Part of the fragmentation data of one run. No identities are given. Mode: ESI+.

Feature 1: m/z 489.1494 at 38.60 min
72.976 5
73.966 5
91.071 8
99.988 6
105.022 100
119.090 8
123.012 70
138.928 5
147.123 5
148.928 8
166.939 14
196.082 4
224.986 10
253.029 10
328.244 7
359.893 5
377.136 16
393.166 7
400.935 13
402.969 5
404.887 11
410.874 13
411.253 52
419.076 50
429.093 10
433.008 11
453.123 5
471.667 6

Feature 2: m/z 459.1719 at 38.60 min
70.991 12
72.984 30
81.052 8
91.062 20
119.037 19
149.079 76
149.989 33
158.980 100
167.040 61
168.017 45
221.058 42
222.046 64
225.124 97
226.063 77
239.023 53
240.031 85
281.116 17
282.078 23
295.099 16
296.101 32
298.867 18
299.311 35
300.031 79
313.944 9
355.943 9
370.114 23
382.271 9
383.380 94

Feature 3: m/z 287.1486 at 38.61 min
54.915 15
56.933 7
62.943 9
64.983 9
69.000 43
73.075 8
81.011 12
83.053 9
95.046 10
99.079 100
111.063 39
117.045 11
123.113 17
125.063 16
132.943 10
135.119 15
148.935 10
161.146 15
170.981 16
175.031 11
187.208 12
188.946 9
213.207 11
241.190 10
245.110 9
259.117 12
269.125 29
271.023 7

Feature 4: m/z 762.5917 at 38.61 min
86.031 4
184.037 100
185.049 27
186.054 9

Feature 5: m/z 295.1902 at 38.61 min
56.983 9
73.006 22
91.025 22
221.109 4
225.067 100
226.981 17
249.133 4

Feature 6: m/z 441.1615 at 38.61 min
71.101 7
80.953 5
83.072 6
97.085 6
99.103 100
102.029 8
109.104 7
116.927 4
121.042 4
123.123 6
127.000 4
135.098 7
149.140 4
153.103 6
159.063 16
162.983 4
181.034 11
202.960 4
265.264 12
315.244 8
332.318 4
352.081 34
357.048 15
370.778 17
371.365 4
381.357 20
385.050 8
398.746 5

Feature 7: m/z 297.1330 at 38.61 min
54.966 14
56.966 28
68.982 19
71.086 11
73.061 29
74.975 9
79.063 6
81.076 12
82.998 9
84.959 8
91.006 22
92.956 12
97.103 14
107.136 6
108.970 6
121.138 11
133.050 8
181.060 5
199.121 5
224.919 17
225.247 16
226.028 16
226.963 100
228.966 17
255.107 5
279.160 8
281.061 15
282.984 22

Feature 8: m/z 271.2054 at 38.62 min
54.912 32
57.009 79
67.005 21
69.078 46
70.933 23
81.015 53
95.058 51
99.077 22
109.107 55
130.168 31
133.108 35
141.986 34
147.077 93
151.162 22
155.097 25
158.984 21
163.138 32
169.045 25
170.967 20
174.821 25
183.195 24
197.021 43
201.145 27
211.115 34
215.134 59
229.072 100
235.125 20
253.125 55

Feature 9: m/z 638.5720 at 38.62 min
69.053 6
95.010 6
121.087 5
135.033 6
184.061 6
284.106 5
339.363 100
341.392 11
354.282 9
359.044 5
401.818 8
402.722 7
413.819 5
414.766 5
430.735 8
431.073 5
444.845 7
472.665 10
473.028 5
500.666 6
513.759 6
514.881 7
526.389 11
582.144 20
585.692 5
603.606 69
620.600 5
638.574 43

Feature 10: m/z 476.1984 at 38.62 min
71.003 22
88.054 34
102.114 25
123.097 36
142.062 100
148.987 43
150.126 24
151.027 25
167.085 30
202.020 28
222.138 24
223.035 23
225.051 26
226.014 31
227.017 49
227.948 19
239.030 29
239.956 26
241.023 38
242.091 31
296.089 28
296.990 36
298.062 43
298.960 26
300.113 44
300.880 20
301.183 20
372.141 66

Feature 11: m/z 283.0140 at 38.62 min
54.929 13
56.945 7
69.098 3
81.084 2
83.066 3
85.099 2
88.117 33
95.049 2
97.061 4
108.990 2
142.056 100
195.158 2
223.071 2
265.076 2
268.873 3

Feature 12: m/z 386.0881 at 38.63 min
73.058 14
74.065 8
91.049 10
99.043 4
149.011 14
150.045 9
167.016 11
168.021 4
221.089 11
222.030 17
225.052 48
226.004 47
227.095 8
227.819 7
228.145 4
239.175 20
240.092 23
282.092 3
295.130 5
296.181 11
299.032 7
300.155 17
314.015 2
327.012 4
355.864 2
357.708 100

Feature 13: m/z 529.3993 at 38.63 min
68.890 3
71.008 5
85.979 4
87.096 4
102.097 18
103.134 11
104.142 80
109.099 5
111.138 3
127.136 8
184.092 100
185.039 31
211.936 5
243.260 5
258.296 6
278.168 3
335.884 3
347.326 4
362.018 4
369.208 47
369.728 4
439.416 3
468.510 3
469.204 3
488.249 4
495.450 5
512.512 35
513.680 7

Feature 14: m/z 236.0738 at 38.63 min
55.958 8
57.031 37
57.931 13
58.978 4
76.961 12
89.014 3
94.987 47
97.048 2
101.004 2
102.109 9
104.058 15
104.979 15
121.094 2
123.004 3
123.971 3
133.085 9
134.967 5
136.063 3
141.019 59
158.929 4
171.127 4
179.104 14
180.024 36
189.971 2
194.030 5
218.073 6
219.088 100

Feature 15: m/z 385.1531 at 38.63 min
72.986 27
74.932 9
91.034 19
99.100 9
148.985 26
151.011 8
166.937 17
168.986 11
221.113 15
222.038 14
223.191 30
225.104 64
226.104 38
227.084 100
228.990 15
239.109 33
240.233 8
241.057 37
297.040 21
298.128 13
299.107 18
299.949 11
301.038 40
315.229 7
327.145 8
358.669 31
359.321 9
369.163 7

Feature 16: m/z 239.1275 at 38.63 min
44.927 24
54.942 7
56.936 34
58.948 10
69.063 11
71.021 7
72.951 36
81.011 16
83.077 11
85.038 6
89.028 18
91.007 49
95.119 11
96.975 6
105.074 26
107.052 6
121.087 9
123.036 14
133.109 14
137.104 11
149.151 10
151.017 5
155.082 6
161.133 6
163.005 9
165.098 8
193.151 6
221.113 100

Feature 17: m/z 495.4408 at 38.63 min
54.946 3
57.023 21
67.024 7
69.019 8
81.104 16
83.095 13
85.058 18
95.116 36
97.101 8
99.130 2
109.104 28
111.033 4
123.038 11
137.041 3
183.169 13
211.120 12
239.290 8
243.227 2
327.103 20
383.125 67
439.214 100
477.578 3

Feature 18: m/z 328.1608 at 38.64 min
57.004 8
68.951 4
72.919 6
74.082 3
85.049 5
91.015 7
95.050 4
99.025 21
99.972 3
108.911 4
111.082 6
153.124 11
166.867 4
175.188 3
221.053 62
225.117 33
227.023 5
229.081 3
233.081 5
234.162 6
238.230 3
239.043 89
251.139 5
251.982 6
275.016 3
310.114 4
311.187 4
328.156 100

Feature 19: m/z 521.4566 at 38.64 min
56.953 40
67.025 40
69.070 42
71.021 58
81.041 74
83.067 56
85.085 42
93.066 12
95.113 100
102.137 14
104.095 22
107.030 16
109.087 84
111.046 33
120.990 33
123.113 42
135.125 35
137.125 20
149.062 31
151.124 12
183.166 38
184.029 35
185.007 12
211.140 34
219.246 18
237.210 33
247.240 12
265.182 28

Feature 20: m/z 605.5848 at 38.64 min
69.072 12
74.002 11
80.982 18
83.066 14
95.071 18
97.927 11
109.098 19
123.059 14
134.973 13
184.216 11
236.975 12
255.191 9
265.140 25
266.264 18
273.280 12
284.097 11
299.161 44
300.278 91
346.196 44
347.246 100
347.680 9
535.439 22
552.626 10
559.232 9
564.952 12
571.454 82
571.809 97
588.653 12

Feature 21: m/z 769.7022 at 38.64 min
85.919 2
109.145 2
184.084 100
185.133 14
468.301 3
469.388 7
470.433 3
494.337 3
495.489 7
496.443 6
522.515 4
523.596 9
524.442 3
550.465 4
551.456 3
552.368 5
552.692 2
579.468 4
580.360 3
628.605 6
645.468 4

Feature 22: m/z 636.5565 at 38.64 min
80.975 25
135.139 18
184.100 31
264.239 81
282.215 14
337.241 100
339.229 95
369.317 23
385.174 18
413.049 16
428.523 21
428.953 37
443.018 15
443.814 31
454.825 24
470.855 42
484.751 39
485.677 34
496.882 26
498.676 14
511.691 17
512.952 56
527.864 16
538.822 14
554.912 51
601.667 100
618.656 29
620.908 19

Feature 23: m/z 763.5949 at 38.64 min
86.061 9
103.979 2
184.020 100
185.033 28
186.145 21
286.317 10
639.565 6
746.325 2

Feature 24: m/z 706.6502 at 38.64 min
81.092 5
86.073 2
95.114 3
105.085 2
147.075 2
184.051 100
185.099 11
186.227 8
187.113 2
284.257 2
513.935 2
646.770 3
688.653 3
692.561 2

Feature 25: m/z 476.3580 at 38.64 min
72.999 10
90.976 9
102.136 3
117.063 3
149.052 51
159.047 3
166.988 46
221.100 70
223.028 3
225.046 91
226.948 12
239.095 100
280.699 2
281.138 14
282.973 3
284.912 9
295.051 75
298.237 3
299.065 81
313.097 16
355.142 12
369.139 79
381.322 18
387.332 2

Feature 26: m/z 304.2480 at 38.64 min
54.928 4
57.065 3
69.050 43
81.097 7
82.970 3
88.102 6
90.973 3
97.114 4
99.132 10
100.061 3
100.976 3
109.104 6
111.051 100
113.076 11
117.074 3
122.161 4
122.966 4
138.158 3
142.964 7
147.023 3
172.039 3
187.147 4
203.087 3
214.930 6
215.234 5
220.030 3
258.044 3
262.191 4

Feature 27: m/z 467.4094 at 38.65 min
56.904 65
67.073 13
68.968 19
71.006 90
81.026 54
85.117 68
95.118 100
111.100 10
123.146 33
125.065 4
135.163 4
137.158 19
151.173 3
155.082 34
163.065 4
164.986 10
182.803 4
183.172 26
211.114 30
267.224 4
299.235 4
355.743 5
356.734 4
369.456 13
369.932 7
383.869 9
434.210 3
449.363 7

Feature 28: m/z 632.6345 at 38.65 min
252.301 7
263.829 3
264.201 100
264.813 5
282.332 18
354.760 5
355.344 3
355.766 3
383.036 5
397.804 3
398.112 3
398.882 2
424.722 15
425.199 3
438.918 4
439.682 5
440.125 3
454.088 2
466.712 10
467.109 12
480.768 4
481.961 4
482.928 3
508.914 10
523.656 6
524.057 9
550.964 17
614.799 9

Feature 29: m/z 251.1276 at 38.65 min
56.902 13
58.931 100
82.975 2
85.083 3
94.981 13
97.070 3
99.055 25
105.117 4
109.060 4
117.065 3
120.132 9
121.062 5
123.119 3
135.089 3
137.070 3
149.015 25
152.011 3
153.045 9
156.883 2
167.056 2
174.966 3
177.062 5
187.161 2
191.046 4
195.087 2
209.175 4
215.130 3
233.068 12

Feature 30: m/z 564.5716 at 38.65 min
69.004 24
71.104 21
81.050 12
83.087 21
85.079 12
93.012 12
97.073 33
107.112 13
111.097 32
120.989 100
125.091 15
167.001 17
192.942 21
219.015 13
233.095 18
237.153 13
251.150 12
280.193 11
289.051 11
412.752 12
465.119 14
492.191 13
494.730 21
504.062 12
508.616 12
511.018 23
522.760 30
562.618 17

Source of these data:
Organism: Homo sapiens
Instrument: Orbitrap Eclipse
Material: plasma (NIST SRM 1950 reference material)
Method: MS/MS in quadrupole linear ion trap
Data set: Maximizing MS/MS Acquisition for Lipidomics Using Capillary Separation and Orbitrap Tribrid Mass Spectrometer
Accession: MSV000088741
